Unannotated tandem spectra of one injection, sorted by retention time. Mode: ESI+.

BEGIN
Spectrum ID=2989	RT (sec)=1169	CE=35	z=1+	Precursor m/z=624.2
mz, Relative intensity
200.8, 10
324.6, 39
426.9, 81
442.9, 11
456.5, 10
457.2, 17
494.9, 52
526.1, 15
552.0, 11
560.4, 28
588.2, 16
589.0, 49
605.7, 9
606.8, 100
END

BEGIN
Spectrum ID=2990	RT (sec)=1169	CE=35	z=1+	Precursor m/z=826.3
mz, Relative intensity
251.0, 17
258.8, 11
287.0, 17
305.0, 40
323.0, 7
351.2, 9
424.2, 8
450.9, 25
468.2, 29
485.9, 100
645.3, 6
662.2, 14
783.5, 7
808.1, 37
END

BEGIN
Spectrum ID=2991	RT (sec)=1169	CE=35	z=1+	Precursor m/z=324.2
mz, Relative intensity
212.1, 3
268.1, 100
END

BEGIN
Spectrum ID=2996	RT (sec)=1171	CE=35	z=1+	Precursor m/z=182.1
mz, Relative intensity
136.0, 25
164.9, 100
END

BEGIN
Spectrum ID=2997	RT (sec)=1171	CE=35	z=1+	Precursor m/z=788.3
mz, Relative intensity
229.0, 11
240.9, 10
247.1, 10
258.8, 13
265.0, 22
276.9, 6
294.9, 100
324.8, 59
342.8, 12
426.4, 8
427.1, 13
457.0, 28
588.8, 10
770.1, 8
END

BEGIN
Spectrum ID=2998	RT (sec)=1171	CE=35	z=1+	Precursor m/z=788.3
mz, Relative intensity
229.3, 35
247.4, 26
258.9, 52
277.1, 28
294.8, 100
295.8, 35
324.9, 57
325.9, 26
420.7, 27
426.7, 45
427.9, 35
457.0, 33
457.9, 37
608.1, 30
END

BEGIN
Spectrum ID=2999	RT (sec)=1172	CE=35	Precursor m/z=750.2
mz, Relative intensity
254.1, 27
287.0, 25
366.1, 5
444.1, 17
532.0, 7
559.3, 12
569.0, 100
651.9, 24
732.1, 17
END

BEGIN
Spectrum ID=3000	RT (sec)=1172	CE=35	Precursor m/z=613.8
mz, Relative intensity
211.0, 7
355.1, 95
356.1, 10
372.9, 15
409.2, 19
420.7, 14
432.1, 45
479.0, 8
484.2, 100
485.1, 23
515.0, 28
521.3, 11
594.9, 16
596.1, 9
END

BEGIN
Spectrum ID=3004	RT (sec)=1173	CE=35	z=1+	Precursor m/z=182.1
mz, Relative intensity
135.9, 24
164.9, 100
END

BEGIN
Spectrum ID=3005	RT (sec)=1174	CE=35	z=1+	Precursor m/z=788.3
mz, Relative intensity
259.0, 23
265.0, 20
277.9, 21
294.9, 100
296.0, 30
324.7, 73
325.7, 22
343.6, 42
392.3, 17
426.5, 44
427.6, 18
456.7, 37
457.7, 25
607.6, 21
END

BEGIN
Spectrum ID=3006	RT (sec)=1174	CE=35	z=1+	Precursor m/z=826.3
mz, Relative intensity
264.2, 29
270.8, 65
296.4, 28
305.2, 47
313.8, 29
323.8, 37
424.3, 29
486.3, 55
487.8, 34
551.6, 26
646.0, 38
647.0, 27
677.8, 100
699.2, 29
END

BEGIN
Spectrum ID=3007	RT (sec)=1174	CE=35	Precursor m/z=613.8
mz, Relative intensity
236.1, 9
271.0, 8
307.5, 6
355.2, 37
415.1, 7
419.4, 12
432.5, 12
480.8, 8
484.2, 100
485.1, 9
524.3, 13
550.9, 6
585.1, 8
594.8, 26
END

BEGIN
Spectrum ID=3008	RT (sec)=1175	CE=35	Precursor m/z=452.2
mz, Relative intensity
182.0, 17
270.9, 100
272.0, 5
304.8, 5
323.3, 9
344.9, 9
388.2, 7
393.4, 9
406.9, 10
407.9, 7
419.5, 11
433.8, 13
434.7, 7
435.4, 25
END

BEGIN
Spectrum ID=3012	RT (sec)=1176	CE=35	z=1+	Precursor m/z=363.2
mz, Relative intensity
136.0, 5
165.0, 12
181.9, 100
272.9, 2
317.2, 3
319.3, 2
345.1, 7
END

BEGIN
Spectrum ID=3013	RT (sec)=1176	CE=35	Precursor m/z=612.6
mz, Relative intensity
326.3, 24
355.1, 47
431.2, 29
432.0, 9
433.5, 16
471.9, 31
481.9, 26
483.4, 20
484.3, 100
514.1, 50
550.0, 13
554.2, 16
584.9, 17
595.1, 15
END

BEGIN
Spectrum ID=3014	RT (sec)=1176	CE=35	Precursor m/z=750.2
mz, Relative intensity
534.9, 19
551.0, 31
568.3, 60
569.1, 31
588.2, 82
621.1, 100
686.4, 20
722.6, 60
733.3, 53
END

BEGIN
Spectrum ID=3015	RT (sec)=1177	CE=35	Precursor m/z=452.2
mz, Relative intensity
144.9, 15
182.0, 16
184.2, 7
270.8, 100
287.8, 9
322.0, 9
332.0, 10
334.1, 7
336.3, 26
377.1, 11
389.8, 9
406.0, 9
408.0, 42
434.0, 85
END

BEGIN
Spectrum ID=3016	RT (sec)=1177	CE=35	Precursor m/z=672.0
mz, Relative intensity
391.9, 42
415.5, 15
465.8, 15
481.3, 100
541.3, 19
565.0, 13
568.3, 12
574.2, 54
589.0, 22
634.8, 71
639.1, 23
654.0, 18
END

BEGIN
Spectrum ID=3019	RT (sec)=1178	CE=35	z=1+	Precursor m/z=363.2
mz, Relative intensity
135.9, 3
165.0, 10
181.9, 100
182.6, 2
345.0, 8
END

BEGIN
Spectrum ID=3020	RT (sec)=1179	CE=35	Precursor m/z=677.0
mz, Relative intensity
346.4, 38
495.9, 24
531.2, 52
543.9, 32
547.3, 100
548.2, 57
630.7, 45
653.5, 58
659.1, 61
END

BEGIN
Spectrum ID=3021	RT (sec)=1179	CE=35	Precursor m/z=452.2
mz, Relative intensity
182.4, 9
271.0, 100
323.0, 5
354.3, 6
356.2, 4
358.0, 4
365.3, 4
388.1, 5
388.7, 9
407.2, 16
408.8, 4
411.4, 13
422.0, 11
434.2, 4
END

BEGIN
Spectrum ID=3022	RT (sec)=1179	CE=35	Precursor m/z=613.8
mz, Relative intensity
355.1, 97
391.0, 9
421.0, 6
432.1, 23
433.3, 13
439.6, 16
442.3, 6
451.3, 8
484.2, 100
485.1, 15
516.3, 10
538.4, 7
595.2, 38
596.1, 7
END

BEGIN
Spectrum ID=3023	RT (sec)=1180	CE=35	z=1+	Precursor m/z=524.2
mz, Relative intensity
165.0, 10
182.1, 100
183.1, 5
184.2, 2
345.1, 3
346.1, 2
397.0, 9
428.1, 6
480.9, 3
508.5, 3
END

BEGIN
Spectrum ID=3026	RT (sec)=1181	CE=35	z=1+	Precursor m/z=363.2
mz, Relative intensity
136.0, 3
165.0, 8
181.9, 100
317.0, 2
345.0, 7
END

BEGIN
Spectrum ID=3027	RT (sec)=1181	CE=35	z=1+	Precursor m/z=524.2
mz, Relative intensity
165.0, 14
181.9, 100
505.9, 3
END

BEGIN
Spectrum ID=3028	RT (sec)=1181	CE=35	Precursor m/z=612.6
mz, Relative intensity
355.2, 55
409.3, 39
420.0, 33
421.1, 50
431.1, 77
477.0, 100
484.2, 29
513.8, 31
514.9, 97
525.2, 40
569.5, 40
578.2, 56
594.5, 70
595.4, 31
END

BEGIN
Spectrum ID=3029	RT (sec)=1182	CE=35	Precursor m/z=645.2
mz, Relative intensity
182.9, 6
216.1, 5
337.2, 3
387.2, 43
444.3, 3
465.3, 5
483.2, 14
513.2, 46
516.2, 100
525.3, 6
533.1, 6
555.1, 19
585.2, 56
627.2, 25
END

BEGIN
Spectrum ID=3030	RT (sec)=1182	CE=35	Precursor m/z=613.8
mz, Relative intensity
217.2, 6
288.0, 6
355.1, 100
356.3, 25
408.8, 13
433.0, 36
484.1, 51
485.3, 30
508.3, 8
510.3, 10
515.1, 15
560.9, 21
564.8, 12
596.0, 9
END

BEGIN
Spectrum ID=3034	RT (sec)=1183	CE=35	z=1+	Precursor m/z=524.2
mz, Relative intensity
165.0, 13
182.0, 100
343.7, 3
END

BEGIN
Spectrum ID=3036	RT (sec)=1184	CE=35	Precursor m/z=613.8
mz, Relative intensity
182.1, 9
247.4, 11
355.2, 62
356.1, 16
409.2, 17
432.1, 28
433.1, 47
480.1, 14
484.1, 100
484.9, 17
514.9, 20
523.1, 21
549.9, 10
577.1, 10
END

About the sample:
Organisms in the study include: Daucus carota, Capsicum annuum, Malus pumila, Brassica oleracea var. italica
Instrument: LTQ-FT (Thermo Fisher Scientific)
This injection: organism: Brassica oleracea var. italica; isolate: KDRI2022_SE62_KP002; tissue: stalk and floret
Title: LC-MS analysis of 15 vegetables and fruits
